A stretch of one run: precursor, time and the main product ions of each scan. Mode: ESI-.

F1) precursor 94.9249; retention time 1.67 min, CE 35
#ProductMz|int
50.5841|509
51.6235|456
61.3830|489
66.2477|512
71.2399|548
79.0374|491
94.9245|1000

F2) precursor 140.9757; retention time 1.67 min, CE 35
#ProductMz|int
57.2445|27
58.1315|25
59.0135|1000
63.1871|28
69.0054|27
69.2700|24
70.9455|47
78.5629|22
86.7922|24
87.6420|25
91.3085|22
92.3700|30
97.3253|25
107.3928|24
108.7221|23
108.7834|25
111.5494|28
111.6093|24
137.1947|28

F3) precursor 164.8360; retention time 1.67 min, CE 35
#ProductMz|int
50.3777|492
52.5550|668
58.4359|541
76.0815|532
82.5326|647
105.7619|523
111.2455|545
121.0290|833
131.2221|551
139.4420|556
164.8373|1000

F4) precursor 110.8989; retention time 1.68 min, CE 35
#ProductMz|int
58.9998|208
67.0297|581
68.0137|715
77.9199|239
81.0262|208
93.0333|230
110.8986|1000

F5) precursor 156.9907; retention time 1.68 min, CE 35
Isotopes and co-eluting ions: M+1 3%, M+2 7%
#ProductMz|int
59.0135|1000

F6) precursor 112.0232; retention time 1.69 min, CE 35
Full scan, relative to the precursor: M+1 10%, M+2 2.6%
#ProductMz|int
50.9285|146
50.9824|143
112.0230|1000

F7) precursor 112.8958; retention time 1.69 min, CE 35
#ProductMz|int
67.4746|506
68.9954|1000
99.2447|505
110.1257|456

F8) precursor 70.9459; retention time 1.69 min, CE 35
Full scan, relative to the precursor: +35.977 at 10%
#ProductMz|int
51.5554|892
53.6880|1000
67.2061|911

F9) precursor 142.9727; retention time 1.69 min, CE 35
#ProductMz|int
59.0135|1000
72.9427|182
75.9079|133
141.0888|134

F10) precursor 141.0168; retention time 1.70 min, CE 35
#ProductMz|int
59.0135|1000
59.8893|32
70.9456|38
75.0953|29

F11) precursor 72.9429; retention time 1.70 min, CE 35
#ProductMz|int
50.5951|940
51.0005|879
55.3638|908
55.7024|1000
60.8662|846
65.1416|768

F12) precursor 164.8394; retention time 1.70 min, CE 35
#ProductMz|int
78.9589|320
117.9815|268
137.0122|304
164.8359|1000

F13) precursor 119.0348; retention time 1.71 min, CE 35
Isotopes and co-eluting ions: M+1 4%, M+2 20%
#ProductMz|int
59.0135|1000

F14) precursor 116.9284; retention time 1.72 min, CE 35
#ProductMz|int
59.0134|212
62.9700|62
79.1122|60
99.9254|1000
110.1101|57
116.9281|668

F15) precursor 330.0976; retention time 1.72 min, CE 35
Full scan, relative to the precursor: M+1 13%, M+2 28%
#ProductMz|int
50.9572|98
70.9456|464
72.0388|140
72.9426|373
87.9722|146
89.9690|159
90.9201|98
108.9015|1000
109.0659|100
118.9419|110
242.1851|126
286.1774|189

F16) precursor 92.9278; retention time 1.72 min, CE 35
#ProductMz|int
57.9720|525
58.0881|612
59.0134|920
65.0140|699
92.9276|1000

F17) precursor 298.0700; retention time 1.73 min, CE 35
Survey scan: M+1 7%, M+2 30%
#ProductMz|int
82.0315|824
82.9202|1000
92.0116|756
108.9209|867
163.8923|755
201.9987|792

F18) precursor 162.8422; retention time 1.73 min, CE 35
#ProductMz|int
52.9892|116
59.0690|129
74.0387|119
108.9652|133
162.8382|1000

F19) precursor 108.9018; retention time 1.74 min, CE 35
#ProductMz|int
55.0532|141
68.9039|150
98.9152|156
99.1197|142
108.9016|1000

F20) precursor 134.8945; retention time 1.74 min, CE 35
#ProductMz|int
59.0134|33
99.9254|439
100.9643|13
134.8942|1000

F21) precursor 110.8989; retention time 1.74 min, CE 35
#ProductMz|int
53.9389|193
64.9125|190
67.0297|830
68.0139|1000
110.8987|928

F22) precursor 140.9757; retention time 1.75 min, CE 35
#ProductMz|int
59.0135|1000
70.8777|48
70.9456|146
94.1277|44

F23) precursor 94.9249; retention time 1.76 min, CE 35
#ProductMz|int
55.7933|643
61.7004|529
69.5120|490
79.9569|634
83.1828|534
84.2495|558
85.2622|512
94.9246|1000

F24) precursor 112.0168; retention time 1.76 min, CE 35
#ProductMz|int
60.9307|599
68.0137|1000

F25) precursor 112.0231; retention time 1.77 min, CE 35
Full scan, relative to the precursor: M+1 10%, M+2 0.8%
#ProductMz|int
51.1730|110
60.5292|101
62.6666|118
65.7734|104
79.7290|101
82.1114|118
85.7193|118
112.0229|1000

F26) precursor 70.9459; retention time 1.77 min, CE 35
#ProductMz|int
50.4824|952
53.0735|970
55.4160|984
55.7652|873
68.7418|1000

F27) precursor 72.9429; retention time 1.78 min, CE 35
#ProductMz|int
67.9938|1000

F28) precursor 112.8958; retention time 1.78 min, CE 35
#ProductMz|int
59.0416|433
68.9953|1000
73.0981|421
89.0780|460
93.0017|467

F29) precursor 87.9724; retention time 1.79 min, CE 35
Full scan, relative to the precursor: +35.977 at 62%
#ProductMz|int
54.1021|980
54.2561|1000
60.9235|922
82.7165|968

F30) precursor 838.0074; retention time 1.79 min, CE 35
#ProductMz|int
70.9457|946
72.9426|432
87.9721|617
89.9691|355
123.9485|399
125.9459|440
140.9752|1000
142.9724|801
144.9694|361
193.9784|374
195.9757|447
197.9726|308
301.9825|276
303.9793|381
354.9861|337
355.9837|321
409.9875|380
462.9881|461
463.6551|366
480.6572|373
481.9870|467
617.2187|296

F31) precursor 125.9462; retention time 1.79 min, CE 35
#ProductMz|int
50.9123|454
68.9953|1000
73.5505|543
77.1829|448
86.6292|510
95.8112|505
107.9564|481

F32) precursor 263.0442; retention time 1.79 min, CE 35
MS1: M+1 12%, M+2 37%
#ProductMz|int
149.9750|917
149.9824|997
149.9996|1000
150.0078|987
199.2173|713
226.9383|823
254.2548|810

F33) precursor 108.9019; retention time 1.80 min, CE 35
#ProductMz|int
54.0578|146
56.3049|130
67.4207|149
68.9215|148
69.4523|144
89.2177|132
108.9016|1000

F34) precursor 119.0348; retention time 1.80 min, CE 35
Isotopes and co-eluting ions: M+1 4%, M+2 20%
#ProductMz|int
59.0135|1000

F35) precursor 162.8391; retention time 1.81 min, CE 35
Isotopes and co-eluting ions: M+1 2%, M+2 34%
#ProductMz|int
53.5737|207
53.7226|174
54.1079|157
60.6152|170
61.5640|159
61.8510|155
69.5200|158
71.9337|164
99.7610|162
105.7878|189
135.9301|163
162.8385|1000

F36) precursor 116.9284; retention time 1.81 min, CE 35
#ProductMz|int
59.0134|208
60.9637|73
99.9255|1000
116.9281|609

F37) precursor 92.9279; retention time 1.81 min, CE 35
#ProductMz|int
67.2309|503
70.9504|454
84.9611|490
91.3625|550
92.9278|1000

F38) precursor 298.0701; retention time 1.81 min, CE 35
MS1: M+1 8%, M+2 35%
#ProductMz|int
80.0677|851
93.9671|877
183.0115|1000

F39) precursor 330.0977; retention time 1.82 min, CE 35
#ProductMz|int
70.9457|1000
72.9427|806
87.9721|498
89.9690|612
108.9014|465
123.9487|226
125.9457|268
131.8420|145
136.9951|127
140.9751|177
142.9722|507
237.8867|149
273.7617|156
292.2579|144

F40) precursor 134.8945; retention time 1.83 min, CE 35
#ProductMz|int
59.0134|28
99.9254|337
134.8942|1000

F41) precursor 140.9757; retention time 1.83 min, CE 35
#ProductMz|int
51.5344|57
59.0135|1000
60.7697|55
70.9455|181
98.7932|62

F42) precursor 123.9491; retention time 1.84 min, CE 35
#ProductMz|int
55.1506|807
55.9643|1000
68.2099|774
74.8699|870
80.7821|912
85.9354|834
95.3686|804
107.2894|817
108.3141|917

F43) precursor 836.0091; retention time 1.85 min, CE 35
#ProductMz|int
70.9456|781
72.9426|524
87.9720|721
123.9488|487
125.9455|353
140.9754|1000
142.9722|746
193.9783|698
195.9752|433
355.9849|291
407.9887|396
409.9855|454
425.6576|292
435.4909|368
436.4886|318
444.6567|314
460.9916|342
462.3232|529
462.9896|637
479.3221|330
481.3239|427
497.6579|400

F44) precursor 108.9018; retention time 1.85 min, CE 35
#ProductMz|int
80.0165|214
101.1404|187
106.0272|183
108.9016|1000

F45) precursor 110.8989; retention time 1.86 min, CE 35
#ProductMz|int
55.9831|215
62.9770|259
67.0297|625
68.0137|831
110.8985|1000

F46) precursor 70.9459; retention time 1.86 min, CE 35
#ProductMz|int
59.9170|969
66.5756|1000

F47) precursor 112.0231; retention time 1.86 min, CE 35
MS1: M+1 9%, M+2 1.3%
#ProductMz|int
68.0137|195
96.8812|141
112.0230|1000

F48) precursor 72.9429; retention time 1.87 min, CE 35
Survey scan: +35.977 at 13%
#ProductMz|int
63.7979|1000

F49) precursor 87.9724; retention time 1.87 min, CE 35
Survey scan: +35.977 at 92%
#ProductMz|int
61.1061|935
69.9381|791
77.7365|1000
80.9298|862
84.7026|970
84.8349|823

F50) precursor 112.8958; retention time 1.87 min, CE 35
#ProductMz|int
52.9981|166
60.9076|194
68.9954|1000

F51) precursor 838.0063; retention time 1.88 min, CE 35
#ProductMz|int
70.9457|941
72.9427|877
87.9724|878
89.9691|600
123.9485|570
125.9457|408
140.9755|1000
142.9724|968
144.9693|500
193.9793|354
195.9758|670
197.9723|366
301.9821|308
303.9796|433
407.9890|430
409.9866|528
411.9826|316
435.4895|288
436.4897|324
462.9877|576
463.6528|451
464.9843|295

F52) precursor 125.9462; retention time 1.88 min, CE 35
#ProductMz|int
58.0311|403
68.6985|381
68.9952|1000
117.3868|340

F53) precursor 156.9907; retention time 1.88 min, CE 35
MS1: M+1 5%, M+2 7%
#ProductMz|int
56.0139|18
59.0135|1000
77.0664|17

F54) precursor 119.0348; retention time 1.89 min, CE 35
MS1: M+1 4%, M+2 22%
#ProductMz|int
59.0135|1000

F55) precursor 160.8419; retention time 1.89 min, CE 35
#ProductMz|int
71.0135|1000
87.0082|111
99.0084|742
160.8414|579

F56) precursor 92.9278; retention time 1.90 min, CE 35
#ProductMz|int
53.8423|810
54.1792|803
55.2262|822
59.0133|1000
59.8061|771
77.5362|809
92.9277|958

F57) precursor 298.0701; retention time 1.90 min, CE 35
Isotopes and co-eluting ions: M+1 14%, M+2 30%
#ProductMz|int
135.8210|910
150.0591|1000
175.0999|923
241.8683|951
254.1148|948

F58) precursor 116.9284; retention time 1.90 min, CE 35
#ProductMz|int
59.0134|279
73.0290|425
99.9254|1000
104.0509|94
116.9281|647

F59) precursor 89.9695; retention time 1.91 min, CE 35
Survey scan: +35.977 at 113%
#ProductMz|int
52.5958|938
54.1652|898
55.8966|951
55.9965|967
76.8001|1000
79.0392|988
83.2753|933

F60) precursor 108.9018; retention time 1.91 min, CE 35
#ProductMz|int
54.9152|164
57.6687|163
60.2327|181
62.9942|170
76.2085|157
80.3671|173
108.9016|1000

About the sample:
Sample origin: Vibrio cholerae
MS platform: Thermo Fusion Orbitrap
Material: bacterial cells
Method: hilic neg
Strain: N16961 background
Run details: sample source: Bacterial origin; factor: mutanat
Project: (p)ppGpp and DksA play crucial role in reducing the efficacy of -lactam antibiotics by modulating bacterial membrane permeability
